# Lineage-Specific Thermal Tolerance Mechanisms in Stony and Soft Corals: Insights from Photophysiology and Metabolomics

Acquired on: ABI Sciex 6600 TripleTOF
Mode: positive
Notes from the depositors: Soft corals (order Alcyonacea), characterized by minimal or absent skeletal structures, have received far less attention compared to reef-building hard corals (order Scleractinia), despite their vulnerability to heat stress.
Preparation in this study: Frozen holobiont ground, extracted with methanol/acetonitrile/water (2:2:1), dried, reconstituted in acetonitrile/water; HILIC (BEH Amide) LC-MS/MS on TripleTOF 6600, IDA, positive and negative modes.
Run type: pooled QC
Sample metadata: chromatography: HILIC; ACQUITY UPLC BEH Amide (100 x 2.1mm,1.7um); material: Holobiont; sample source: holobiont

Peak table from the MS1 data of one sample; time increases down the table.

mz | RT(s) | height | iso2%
233.152 | 258 | 1.5e6 | -
182.079 | 259 | 6.7e6 | -
319.186 | 259 | 5.0e6 | -
396.358 | 259 | 3.8e6 | -
161.094 | 259 | 3.3e6 | -
82.065 | 259 | 2.9e6 | -
198.053 | 259 | 2.0e6 | -
83.073 | 259 | 1.5e6 | -
258.065 | 259 | 1.3e6 | -
218.150 | 259 | 1.3e6 | -
155.082 | 259 | 1.4e7 | -
254.161 | 259 | 1.3e7 | -
114.103 | 259 | 3.1e6 | -
204.079 | 259 | 2.8e6 | -
393.297 | 259 | 2.2e6 | -
209.140 | 259 | 1.1e6 | -
74.096 | 260 | 7.5e6 | -
278.105 | 260 | 1.5e6 | -
98.071 | 261 | 5.9e6 | -
73.076 | 261 | 1.5e6 | -
170.129 | 261 | 1.1e6 | -
123.047 | 261 | 1.2e6 | -
266.160 | 261 | 1.1e6 | -
168.069 | 262 | 3.5e6 | 12
140.107 | 263 | 2.1e6 | -
317.019 | 263 | 1.8e6 | -
74.071 | 263 | 1.4e6 | -
95.049 | 263 | 1.1e6 | -
159.115 | 264 | 7.2e6 | -
256.086 | 264 | 5.6e6 | -
679.282 | 264 | 5.5e6 | -
429.187 | 264 | 4.6e6 | -
196.073 | 264 | 4.3e6 | -
400.171 | 264 | 4.3e6 | -
554.234 | 264 | 4.1e6 | -
112.112 | 264 | 3.3e6 | -
240.108 | 264 | 3.0e6 | -
102.055 | 264 | 2.5e6 | -
337.210 | 264 | 2.2e6 | -
418.182 | 264 | 2.0e6 | -
282.191 | 264 | 1.9e6 | -
414.187 | 264 | 1.9e6 | -
297.185 | 264 | 1.8e6 | -
298.274 | 264 | 1.7e6 | -
432.198 | 264 | 1.5e6 | -
216.171 | 264 | 1.5e6 | -
290.123 | 264 | 1.4e6 | -
535.204 | 264 | 1.4e6 | -
651.250 | 264 | 1.4e6 | -
543.230 | 264 | 1.3e6 | -
216.003 | 264 | 1.2e6 | -
297.112 | 264 | 1.2e6 | -
526.203 | 264 | 1.1e6 | -
321.156 | 264 | 1.1e6 | -
383.145 | 265 | 1.1e7 | -
540.219 | 265 | 9.3e6 | -
665.267 | 265 | 8.6e6 | -
397.161 | 265 | 8.5e6 | -
415.171 | 265 | 8.1e6 | -
433.182 | 265 | 6.3e6 | -
384.177 | 265 | 5.8e6 | -
287.208 | 265 | 5.2e6 | -
549.219 | 265 | 3.5e6 | -
447.197 | 265 | 2.8e6 | -
199.039 | 265 | 2.2e6 | -
522.208 | 265 | 1.6e6 | -
337.103 | 265 | 1.6e6 | -
267.098 | 265 | 1.1e6 | -
94.065 | 265 | 3.5e6 | -
255.091 | 265 | 1.9e6 | -
351.119 | 265 | 1.8e6 | -
289.150 | 265 | 1.2e6 | -
130.098 | 266 | 1.3e7 | -
112.087 | 266 | 3.4e6 | -
70.065 | 266 | 1.9e6 | -
262.982 | 266 | 1.2e6 | -
112.062 | 267 | 2.5e6 | -
104.107 | 268 | 7.3e6 | -
126.077 | 268 | 5.2e6 | -
98.071 | 268 | 5.2e6 | -
100.076 | 268 | 3.6e6 | -
220.129 | 268 | 3.4e6 | -
330.130 | 269 | 2.7e6 | -
195.124 | 269 | 1.8e6 | -
141.066 | 269 | 9.0e6 | -
115.087 | 269 | 3.1e6 | -
154.084 | 270 | 1.4e6 | -
275.196 | 271 | 1.4e7 | -
297.178 | 271 | 3.9e6 | -
301.212 | 271 | 2.9e6 | -
202.155 | 271 | 2.3e6 | -
273.192 | 271 | 2.0e6 | -
206.077 | 271 | 1.5e6 | -
242.070 | 272 | 1.4e7 | -
182.058 | 272 | 1.4e7 | -
226.092 | 272 | 8.4e6 | 15
145.099 | 272 | 6.5e6 | -
283.096 | 272 | 2.8e6 | -
325.152 | 272 | 2.0e6 | -
400.059 | 272 | 1.8e6 | -
384.082 | 272 | 1.7e6 | -
244.103 | 272 | 1.5e6 | -
298.224 | 272 | 1.3e6 | -
323.194 | 272 | 1.1e6 | -
140.068 | 272 | 7.5e6 | -
216.054 | 272 | 5.4e6 | -
235.165 | 272 | 3.3e6 | -
77.042 | 272 | 3.1e6 | -
200.077 | 272 | 2.5e6 | -
257.147 | 272 | 2.2e6 | -
156.042 | 272 | 2.0e6 | -
267.119 | 272 | 1.9e6 | -
119.083 | 272 | 1.3e6 | -
358.066 | 272 | 1.1e6 | -
374.043 | 272 | 1.1e6 | -
183.061 | 273 | 6.9e6 | -
84.081 | 273 | 6.4e6 | -
300.024 | 273 | 3.4e6 | -
412.353 | 273 | 2.2e6 | -
316.002 | 273 | 1.3e6 | -
130.086 | 274 | 1.5e7 | -
166.051 | 274 | 6.7e6 | -
281.029 | 274 | 2.8e6 | -
262.038 | 274 | 2.6e6 | -
480.979 | 274 | 1.6e6 | -
239.019 | 274 | 1.4e6 | -
222.005 | 274 | 1.2e6 | -
185.059 | 274 | 1.2e6 | -
496.957 | 274 | 1.1e6 | -
297.991 | 274 | 1.4e7 | -
282.013 | 274 | 1.1e7 | -
256.964 | 274 | 7.4e6 | -
146.081 | 274 | 4.6e6 | -
398.976 | 274 | 4.0e6 | -
274.975 | 274 | 3.8e6 | -
126.022 | 274 | 3.8e6 | -
322.990 | 274 | 3.5e6 | -
104.101 | 274 | 2.8e6 | -
258.013 | 274 | 2.3e6 | -
258.997 | 274 | 1.9e6 | -
284.011 | 274 | 1.8e6 | -
455.981 | 274 | 1.7e6 | -
78.037 | 274 | 1.6e6 | -
139.018 | 274 | 1.5e6 | -
323.040 | 275 | 4.3e6 | -
197.992 | 275 | 3.5e6 | 18
116.986 | 275 | 2.7e6 | -
176.092 | 275 | 1.8e6 | -
266.036 | 275 | 1.7e6 | -
424.025 | 275 | 1.2e6 | -
284.046 | 276 | 2.7e6 | 31
414.954 | 276 | 2.6e6 | -
356.965 | 276 | 1.5e6 | -
340.988 | 276 | 1.2e6 | -
141.005 | 276 | 5.6e6 | -
240.003 | 276 | 5.5e6 | -
180.978 | 276 | 3.8e6 | -
338.968 | 276 | 3.7e6 | -
247.201 | 276 | 3.3e6 | -
440.003 | 276 | 3.1e6 | -
143.995 | 276 | 3.0e6 | -
283.015 | 276 | 2.2e6 | -
265.052 | 276 | 2.1e6 | -
223.041 | 276 | 1.8e6 | -
298.995 | 276 | 1.3e6 | -
105.104 | 277 | 4.9e6 | -
307.062 | 277 | 2.3e6 | -
382.999 | 277 | 1.4e6 | -
255.980 | 278 | 2.9e6 | -
339.017 | 278 | 2.6e6 | -
242.036 | 278 | 1.5e6 | -
97.991 | 278 | 4.4e6 | -
240.987 | 278 | 1.8e6 | -
86.097 | 278 | 1.5e6 | -
200.024 | 278 | 1.2e6 | -
104.102 | 279 | 8.5e6 | -
125.025 | 279 | 3.4e6 | -
179.005 | 280 | 1.2e7 | -
258.065 | 280 | 4.4e6 | -
160.046 | 280 | 2.8e6 | -
242.087 | 280 | 2.3e6 | -
140.005 | 280 | 2.0e6 | -
263.196 | 280 | 2.0e6 | -
214.954 | 280 | 1.9e6 | -
152.071 | 280 | 1.1e6 | -
159.016 | 280 | 1.1e6 | -
182.079 | 280 | 5.3e6 | -
142.086 | 280 | 3.2e6 | -
160.104 | 280 | 2.4e6 | -
185.021 | 280 | 1.4e6 | -
198.053 | 280 | 1.1e6 | -
161.094 | 281 | 1.3e6 | -
98.096 | 282 | 1.5e6 | -
272.197 | 282 | 2.2e6 | -
679.282 | 283 | 2.5e6 | -
297.185 | 283 | 1.5e6 | -
228.078 | 284 | 1.1e6 | -
115.087 | 284 | 3.9e6 | -
104.103 | 286 | 3.5e6 | -
398.374 | 286 | 1.4e6 | -
